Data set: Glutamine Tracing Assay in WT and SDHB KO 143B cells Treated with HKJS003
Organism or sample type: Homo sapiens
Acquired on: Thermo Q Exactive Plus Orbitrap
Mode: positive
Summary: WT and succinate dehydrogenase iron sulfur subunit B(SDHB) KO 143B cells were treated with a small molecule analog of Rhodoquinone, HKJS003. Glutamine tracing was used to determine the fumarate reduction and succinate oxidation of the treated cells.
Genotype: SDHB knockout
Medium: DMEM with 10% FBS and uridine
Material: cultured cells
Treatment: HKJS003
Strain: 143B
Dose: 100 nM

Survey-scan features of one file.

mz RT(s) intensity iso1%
75.103 655 3.8e4 -
212.085 655 3.5e4 -
538.390 655 2.2e4 -
530.034 657 2.6e5 14
183.965 657 9.9e4 -
528.942 657 8.2e4 -
506.945 657 8.2e4 -
150.059 657 3.8e4 -
135.081 657 3.5e4 -
322.090 657 3.4e4 -
604.923 657 3.2e4 -
114.055 657 2.7e4 -
506.960 658 3.0e5 9
547.972 658 2.5e5 25
523.972 658 8.2e4 -
552.018 658 5.6e4 -
244.024 658 4.2e4 -
137.065 658 3.2e4 -
133.080 658 3.2e4 -
180.102 658 3.2e4 -
206.191 658 3.0e4 -
132.066 658 2.9e4 -
279.102 658 2.2e4 -
169.170 660 3.3e4 -
331.007 660 3.1e4 -
185.129 660 2.8e4 -
76.104 660 2.6e4 -
163.123 660 2.5e4 -
400.244 660 2.5e4 -
180.067 660 2.5e4 -
135.061 660 2.3e4 -
575.092 660 2.1e4 -
200.165 661 3.8e4 -
258.207 661 3.4e4 -
420.332 661 2.8e4 -
205.086 661 2.8e4 -
123.117 661 2.6e4 -
436.343 662 3.9e4 -
531.408 662 2.8e4 -
133.100 664 5.1e4 -
131.156 664 2.9e4 -
121.102 664 2.7e4 -
74.118 664 2.6e4 -
168.158 664 2.0e4 -
400.941 665 5.0e4 -
149.096 665 3.1e4 -
154.098 665 3.0e4 -
192.175 665 2.8e4 -
152.100 665 2.8e4 -
213.094 665 2.8e4 -
440.963 667 5.7e4 -
164.128 667 5.6e4 -
87.045 667 3.5e4 -
460.950 667 3.4e4 -
376.049 667 2.5e4 -
114.105 667 2.3e4 -
362.985 668 3.3e5 -
322.993 668 2.1e5 -
384.967 668 2.0e5 -
341.004 668 1.3e5 -
106.053 668 6.5e4 -
124.059 668 3.5e4 -
444.032 668 3.0e4 -
382.960 668 2.8e4 -
143.118 668 2.7e4 -
183.138 668 2.0e4 -
386.061 670 1.0e5 -
400.970 670 6.7e4 -
422.952 670 5.8e4 -
702.981 670 3.2e4 -
105.070 670 2.5e4 -
192.102 670 2.5e4 -
724.963 670 2.2e4 -
340.063 671 9.7e4 -
210.113 671 3.9e4 -
606.085 671 3.4e4 -
446.028 671 3.3e4 -
183.169 671 3.1e4 -
75.103 671 3.0e4 -
123.092 671 2.8e4 -
74.061 673 4.1e5 -
406.949 673 7.1e4 -
144.175 673 3.0e4 -
610.185 673 2.8e4 -
169.097 673 2.2e4 -
137.059 674 3.7e4 -
159.100 674 3.0e4 -
167.118 674 2.9e4 -
173.129 674 2.1e4 -
483.992 676 1.3e5 -
484.990 677 3.4e5 12
237.185 677 2.8e4 -
152.082 677 2.5e4 -
160.984 677 2.3e4 -
614.484 677 2.3e4 -
129.068 677 2.0e4 -
91.055 679 6.0e4 -
506.973 679 5.2e4 -
138.066 679 3.2e4 -
213.216 680 2.8e4 -
